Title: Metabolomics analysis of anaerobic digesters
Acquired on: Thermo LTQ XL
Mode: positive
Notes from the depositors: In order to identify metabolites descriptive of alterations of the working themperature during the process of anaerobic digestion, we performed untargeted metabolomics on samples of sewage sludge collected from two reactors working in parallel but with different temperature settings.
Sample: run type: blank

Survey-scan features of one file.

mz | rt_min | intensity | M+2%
214.084 | 22.23 | 5.4e3 | -
146.099 | 22.25 | 1.3e4 | -
131.162 | 22.25 | 9.4e3 | -
406.202 | 22.25 | 9.3e3 | -
269.101 | 22.25 | 7.9e3 | -
164.079 | 22.26 | 1.9e4 | -
288.116 | 22.26 | 1.4e4 | -
243.287 | 22.26 | 7.0e3 | -
419.276 | 22.26 | 5.3e3 | -
114.091 | 22.28 | 1.8e4 | -
146.980 | 22.28 | 1.1e4 | -
305.087 | 22.28 | 7.9e3 | -
112.895 | 22.29 | 2.4e4 | -
195.122 | 22.29 | 7.3e3 | -
139.990 | 22.29 | 6.8e3 | -
146.099 | 22.31 | 1.1e4 | -
77.004 | 22.31 | 1.0e4 | -
80.993 | 22.31 | 8.2e3 | -
182.947 | 22.31 | 7.0e3 | -
180.950 | 22.31 | 6.7e3 | -
330.336 | 22.32 | 8.6e3 | -
281.189 | 22.32 | 7.5e3 | -
98.975 | 22.32 | 7.0e3 | -
247.209 | 22.32 | 6.9e3 | -
286.120 | 22.34 | 2.1e4 | -
165.107 | 22.34 | 2.1e4 | -
146.094 | 22.34 | 1.1e4 | -
267.172 | 22.34 | 7.7e3 | -
194.117 | 22.34 | 7.1e3 | -
104.106 | 22.35 | 5.5e3 | -
164.079 | 22.37 | 2.1e4 | -
117.113 | 22.37 | 1.2e4 | -
120.966 | 22.38 | 1.2e4 | -
164.087 | 22.38 | 7.4e3 | -
193.143 | 22.38 | 7.0e3 | -
95.060 | 22.38 | 5.6e3 | -
178.125 | 22.40 | 2.1e4 | -
268.103 | 22.40 | 1.5e4 | -
180.978 | 22.40 | 6.4e3 | -
325.072 | 22.41 | 2.2e4 | -
164.139 | 22.43 | 1.7e4 | -
56.049 | 22.43 | 9.7e3 | -
269.100 | 22.43 | 7.2e3 | -
399.999 | 22.44 | 9.4e3 | -
83.060 | 22.44 | 9.3e3 | -
286.254 | 22.44 | 5.7e3 | -
268.103 | 22.46 | 1.9e4 | -
166.116 | 22.46 | 9.2e3 | -
164.049 | 22.47 | 2.2e4 | -
81.044 | 22.47 | 1.1e4 | -
223.005 | 22.47 | 7.8e3 | -
256.964 | 22.47 | 7.0e3 | -
130.059 | 22.47 | 5.1e3 | -
378.321 | 22.49 | 7.6e3 | -
212.086 | 22.50 | 1.6e4 | -
305.087 | 22.52 | 5.9e3 | -
193.143 | 22.52 | 5.1e3 | -
123.091 | 22.53 | 3.6e5 | -
74.096 | 22.53 | 1.3e5 | -
306.263 | 22.53 | 1.4e4 | -
166.114 | 22.55 | 2.2e4 | -
104.107 | 22.55 | 9.2e3 | -
419.276 | 22.56 | 6.6e3 | -
571.218 | 22.58 | 6.5e3 | -
326.068 | 22.59 | 1.8e4 | -
181.978 | 22.59 | 6.0e3 | -
164.100 | 22.61 | 2.4e4 | -
325.072 | 22.61 | 1.6e4 | -
553.207 | 22.61 | 1.0e4 | -
482.404 | 22.61 | 7.1e3 | -
182.947 | 22.61 | 5.4e3 | -
285.974 | 22.62 | 6.8e3 | -
194.117 | 22.64 | 7.9e3 | -
222.152 | 22.64 | 7.4e3 | -
194.548 | 22.64 | 5.2e3 | -
112.895 | 22.65 | 2.0e4 | -
286.122 | 22.65 | 1.4e4 | -
523.302 | 22.65 | 6.0e3 | -
224.128 | 22.67 | 9.7e3 | -
114.892 | 22.67 | 6.8e3 | -
77.004 | 22.67 | 6.8e3 | -
164.127 | 22.68 | 7.5e3 | -
164.088 | 22.68 | 5.0e3 | -
123.091 | 22.70 | 3.4e5 | -
81.987 | 22.70 | 2.3e4 | -
164.118 | 22.70 | 1.7e4 | -
164.131 | 22.70 | 7.6e3 | -
95.060 | 22.70 | 7.6e3 | -
438.379 | 22.70 | 7.5e3 | -
243.287 | 22.71 | 5.6e3 | -
114.091 | 22.73 | 1.6e4 | -
286.098 | 22.74 | 6.9e3 | -
81.987 | 22.76 | 2.0e4 | -
151.096 | 22.76 | 9.9e3 | -
281.189 | 22.76 | 7.9e3 | -
223.005 | 22.76 | 5.6e3 | -
178.125 | 22.77 | 2.4e4 | -
288.117 | 22.77 | 1.7e4 | -
482.404 | 22.79 | 5.5e3 | -
146.099 | 22.80 | 1.3e4 | -
419.276 | 22.80 | 8.4e3 | -
120.966 | 22.82 | 9.4e3 | -
321.130 | 22.82 | 5.7e3 | -
82.052 | 22.82 | 5.5e3 | -
166.106 | 22.85 | 2.4e5 | -
164.139 | 22.85 | 1.5e4 | -
394.352 | 22.85 | 5.3e3 | -
222.151 | 22.86 | 6.9e3 | -
286.120 | 22.88 | 2.3e4 | -
146.094 | 22.88 | 2.3e4 | -
286.108 | 22.89 | 2.0e4 | -
286.106 | 22.89 | 1.8e4 | -
66.148 | 22.89 | 7.9e3 | -
571.219 | 22.89 | 6.7e3 | -
268.097 | 22.91 | 2.2e4 | -
378.321 | 22.91 | 7.5e3 | -
223.005 | 22.94 | 5.9e3 | -
111.066 | 22.94 | 5.0e3 | -
263.178 | 22.95 | 7.4e3 | -
438.379 | 22.95 | 7.3e3 | -
288.121 | 22.95 | 6.3e3 | -
435.250 | 22.97 | 1.1e4 | -
482.404 | 22.97 | 8.8e3 | -
345.170 | 22.97 | 6.4e3 | -
56.049 | 22.97 | 6.1e3 | -
192.141 | 22.98 | 4.6e4 | -
164.129 | 22.98 | 9.2e3 | -
164.140 | 23.00 | 2.3e4 | -
214.083 | 23.00 | 5.7e3 | -
60.044 | 23.02 | 3.4e5 | -
64.015 | 23.02 | 8.1e4 | -
136.940 | 23.02 | 2.0e4 | -
326.065 | 23.02 | 1.4e4 | -
222.163 | 23.02 | 9.7e3 | -
370.331 | 23.02 | 9.1e3 | -
82.970 | 23.02 | 7.0e3 | -
325.073 | 23.03 | 1.7e4 | -
124.086 | 23.03 | 1.4e4 | -
406.202 | 23.03 | 9.5e3 | -
391.284 | 23.03 | 8.9e3 | -
183.047 | 23.03 | 8.1e3 | -
267.171 | 23.03 | 7.8e3 | -
100.112 | 23.03 | 6.7e3 | -
194.117 | 23.03 | 6.3e3 | -
95.024 | 23.03 | 6.2e3 | -
176.139 | 23.04 | 3.5e4 | -
302.305 | 23.04 | 1.2e4 | -
151.096 | 23.04 | 9.7e3 | -
289.112 | 23.04 | 9.6e3 | -
274.237 | 23.04 | 5.7e3 | -
328.320 | 23.04 | 5.3e3 | -
60.044 | 23.06 | 3.1e5 | -
164.117 | 23.08 | 2.4e4 | -
114.091 | 23.08 | 1.6e4 | -
286.098 | 23.08 | 6.9e3 | -
164.107 | 23.09 | 1.0e5 | -
286.120 | 23.09 | 2.1e4 | -
523.301 | 23.12 | 7.6e3 | -
95.060 | 23.12 | 6.4e3 | -
164.106 | 23.14 | 7.9e4 | -
146.093 | 23.14 | 2.3e4 | -
165.117 | 23.14 | 8.5e3 | -
223.005 | 23.14 | 5.9e3 | -
164.140 | 23.15 | 1.6e4 | -
164.126 | 23.15 | 1.5e4 | -
268.102 | 23.17 | 1.2e4 | -
224.128 | 23.17 | 1.2e4 | -
67.029 | 23.20 | 5.2e3 | -
117.113 | 23.21 | 2.6e4 | -
345.170 | 23.24 | 6.9e3 | -
356.351 | 23.24 | 6.2e3 | -
382.028 | 23.24 | 5.2e3 | -
455.347 | 23.26 | 1.0e4 | -
214.083 | 23.26 | 7.3e3 | -
378.321 | 23.26 | 7.3e3 | -
195.122 | 23.26 | 7.0e3 | -
77.003 | 23.26 | 6.3e3 | -
130.059 | 23.26 | 6.1e3 | -
82.052 | 23.26 | 5.0e3 | -
268.098 | 23.27 | 2.2e4 | -
268.103 | 23.27 | 1.2e4 | -
502.372 | 23.27 | 1.1e4 | -
330.336 | 23.27 | 9.4e3 | -
286.126 | 23.27 | 8.2e3 | -
247.210 | 23.27 | 6.0e3 | -
164.106 | 23.29 | 8.0e4 | -
81.987 | 23.30 | 2.0e4 | -
372.347 | 23.30 | 6.5e3 | -
164.140 | 23.32 | 1.5e4 | -
80.993 | 23.32 | 6.8e3 | -
164.106 | 23.33 | 6.6e4 | -
286.122 | 23.33 | 1.0e4 | -
325.069 | 23.33 | 8.4e3 | -
182.947 | 23.33 | 7.8e3 | -
526.430 | 23.33 | 7.2e3 | -
262.201 | 23.33 | 5.3e3 | -
123.091 | 23.35 | 2.6e5 | -
64.015 | 23.35 | 8.6e4 | -
246.206 | 23.35 | 4.4e4 | -
289.113 | 23.35 | 1.0e4 | -
131.162 | 23.35 | 8.4e3 | -
553.207 | 23.35 | 8.0e3 | -
479.275 | 23.39 | 1.1e4 | -
114.091 | 23.41 | 1.8e4 | -
146.094 | 23.41 | 1.7e4 | -
286.098 | 23.41 | 7.0e3 | -
571.219 | 23.44 | 7.7e3 | -
222.151 | 23.45 | 6.8e3 | -
146.094 | 23.47 | 1.3e4 | -
164.091 | 23.47 | 7.0e3 | -
164.137 | 23.47 | 5.4e3 | -
424.363 | 23.47 | 5.2e3 | -
164.116 | 23.48 | 2.9e4 | -
286.128 | 23.48 | 6.0e3 | -
164.081 | 23.48 | 5.0e3 | -
123.091 | 23.51 | 2.6e5 | -
165.109 | 23.53 | 3.2e5 | -
268.103 | 23.53 | 9.7e3 | -
286.100 | 23.53 | 5.7e3 | -
155.087 | 23.53 | 5.5e3 | -
297.991 | 23.53 | 5.5e3 | -
370.331 | 23.56 | 7.1e3 | -
325.072 | 23.58 | 1.7e4 | -
526.429 | 23.58 | 7.0e3 | -
77.071 | 23.58 | 6.8e3 | -
268.102 | 23.59 | 1.3e4 | -
182.947 | 23.59 | 7.0e3 | -
172.152 | 23.59 | 6.7e3 | -
79.029 | 23.59 | 6.1e3 | -
222.163 | 23.61 | 8.3e3 | -
180.950 | 23.61 | 7.0e3 | -
158.153 | 23.62 | 6.9e3 | -
286.107 | 23.64 | 1.7e4 | -
286.122 | 23.64 | 1.4e4 | -
269.100 | 23.64 | 6.0e3 | -
59.061 | 23.67 | 2.4e4 | -
60.057 | 23.67 | 6.7e3 | -
77.004 | 23.68 | 5.0e3 | -
60.044 | 23.70 | 3.4e5 | -
263.178 | 23.70 | 5.3e3 | -
146.093 | 23.73 | 1.4e4 | -
69.044 | 23.73 | 6.7e3 | -
164.140 | 23.74 | 1.7e4 | -
77.071 | 23.74 | 6.8e3 | -
59.073 | 23.74 | 5.7e3 | -
60.044 | 23.76 | 3.3e5 | -
118.086 | 23.77 | 1.1e5 | -
164.114 | 23.77 | 4.2e4 | -
372.347 | 23.79 | 7.0e3 | -
146.094 | 23.80 | 1.8e4 | -
326.067 | 23.80 | 1.5e4 | -
268.103 | 23.80 | 1.3e4 | -
104.106 | 23.80 | 8.2e3 | -
95.024 | 23.80 | 7.2e3 | -
466.623 | 23.80 | 5.6e3 | -
180.950 | 23.82 | 6.2e3 | -
289.113 | 23.83 | 8.3e3 | -
286.099 | 23.83 | 6.4e3 | -
286.128 | 23.83 | 5.3e3 | -
60.044 | 23.85 | 3.2e5 | -
178.125 | 23.85 | 1.7e4 | -
325.072 | 23.85 | 1.5e4 | -
81.044 | 23.85 | 9.3e3 | -
286.124 | 23.85 | 9.1e3 | -
67.029 | 23.85 | 6.0e3 | -
164.129 | 23.86 | 7.2e3 | -
193.142 | 23.86 | 6.0e3 | -
194.563 | 23.88 | 5.9e3 | -
449.216 | 23.89 | 1.3e4 | -
302.305 | 23.89 | 1.1e4 | -
77.004 | 23.89 | 6.5e3 | -
196.952 | 23.92 | 7.0e3 | -
167.963 | 23.94 | 1.3e4 | -
419.276 | 23.94 | 5.8e3 | -
79.029 | 23.94 | 5.1e3 | -
60.044 | 23.95 | 3.6e5 | -
164.106 | 23.95 | 4.9e4 | -
112.895 | 23.95 | 1.9e4 | -
268.099 | 23.97 | 1.7e4 | -
100.112 | 23.97 | 5.7e3 | -
165.109 | 23.98 | 2.5e5 | -
199.188 | 23.98 | 6.3e3 | -
325.072 | 24.00 | 1.3e4 | -
143.081 | 24.00 | 5.2e3 | -
146.093 | 24.02 | 1.7e4 | -
268.097 | 24.05 | 1.5e4 | -
286.108 | 24.05 | 1.3e4 | -
146.099 | 24.06 | 1.1e4 | -
147.096 | 24.06 | 5.6e3 | -
459.350 | 24.08 | 6.0e3 | -
130.058 | 24.08 | 5.6e3 | -
164.106 | 24.09 | 6.8e4 | -
165.109 | 24.11 | 2.3e5 | -
325.071 | 24.11 | 1.4e4 | -
370.331 | 24.11 | 5.4e3 | -
60.044 | 24.12 | 3.2e5 | -
81.987 | 24.12 | 1.9e4 | -
372.347 | 24.12 | 5.8e3 | -
286.129 | 24.14 | 6.4e3 | -
194.117 | 24.14 | 5.0e3 | -
67.029 | 24.15 | 6.4e3 | -
60.044 | 24.18 | 3.3e5 | -
479.276 | 24.18 | 8.8e3 | -
526.430 | 24.18 | 6.7e3 | -
172.152 | 24.18 | 6.2e3 | -
119.089 | 24.18 | 5.4e3 | -
59.073 | 24.18 | 5.1e3 | -
64.015 | 24.20 | 7.3e4 | -
286.122 | 24.20 | 1.1e4 | -
95.024 | 24.20 | 7.7e3 | -
391.224 | 24.23 | 8.1e3 | -
424.362 | 24.23 | 5.3e3 | -
325.072 | 24.24 | 1.7e4 | -
158.153 | 24.24 | 7.2e3 | -
60.057 | 24.24 | 5.6e3 | -
330.336 | 24.24 | 5.2e3 | -
411.323 | 24.26 | 8.5e3 | -
263.178 | 24.26 | 6.8e3 | -
89.079 | 24.26 | 5.9e3 | -
130.058 | 24.26 | 5.7e3 | -
81.044 | 24.27 | 1.1e4 | -
452.394 | 24.27 | 6.9e3 | -
473.931 | 24.27 | 5.1e3 | -
64.015 | 24.29 | 7.3e4 | -
114.893 | 24.29 | 6.3e3 | -
60.044 | 24.30 | 3.4e5 | -
123.091 | 24.30 | 1.4e5 | -
345.170 | 24.30 | 9.6e3 | -
82.052 | 24.30 | 6.5e3 | -
196.952 | 24.30 | 5.5e3 | -
164.171 | 24.32 | 1.2e4 | -
80.993 | 24.34 | 6.2e3 | -
326.067 | 24.37 | 1.3e4 | -
143.081 | 24.37 | 5.8e3 | -
269.100 | 24.38 | 5.7e3 | -
100.112 | 24.38 | 5.6e3 | -
325.072 | 24.40 | 1.0e4 | -
180.950 | 24.40 | 6.2e3 | -
182.947 | 24.41 | 7.0e3 | -
195.087 | 24.41 | 5.9e3 | -
526.430 | 24.43 | 9.3e3 | -
372.346 | 24.43 | 5.8e3 | -
74.096 | 24.46 | 1.0e5 | -
286.107 | 24.46 | 2.0e4 | -
286.107 | 24.46 | 1.5e4 | -
178.126 | 24.47 | 8.8e3 | -
146.095 | 24.47 | 5.9e3 | -
166.116 | 24.47 | 5.1e3 | -
268.103 | 24.49 | 1.2e4 | -
60.044 | 24.50 | 3.3e5 | -
344.166 | 24.50 | 7.0e4 | -
82.052 | 24.50 | 6.2e3 | -
81.987 | 24.52 | 2.0e4 | -
164.079 | 24.52 | 1.1e4 | -
139.914 | 24.55 | 5.2e3 | -
371.298 | 24.58 | 6.1e3 | -
83.060 | 24.60 | 7.5e3 | -
67.029 | 24.60 | 5.8e3 | -
172.152 | 24.63 | 6.7e3 | -
88.075 | 24.66 | 1.5e5 | -
164.114 | 24.66 | 2.6e4 | -
69.044 | 24.66 | 5.6e3 | -
61.047 | 24.66 | 5.1e3 | -
164.117 | 24.67 | 1.3e4 | -
131.081 | 24.67 | 5.8e3 | -
468.389 | 24.69 | 5.1e3 | -
242.087 | 24.70 | 6.9e3 | -
164.140 | 24.73 | 5.7e3 | -
325.072 | 24.75 | 1.9e4 | -
326.068 | 24.75 | 1.2e4 | -
124.087 | 24.75 | 8.8e3 | -
199.180 | 24.75 | 8.1e3 | -
289.113 | 24.75 | 6.2e3 | -
158.153 | 24.75 | 6.0e3 | -
146.095 | 24.75 | 5.2e3 | -
60.044 | 24.76 | 2.8e5 | -
95.023 | 24.76 | 5.3e3 | -
120.966 | 24.78 | 1.0e4 | -
350.326 | 24.78 | 5.7e3 | -
114.893 | 24.81 | 1.1e4 | -
419.276 | 24.81 | 5.6e3 | -
60.044 | 24.83 | 2.8e5 | -
286.118 | 24.83 | 3.4e4 | -
81.044 | 24.83 | 1.2e4 | -
449.215 | 24.83 | 5.2e3 | -
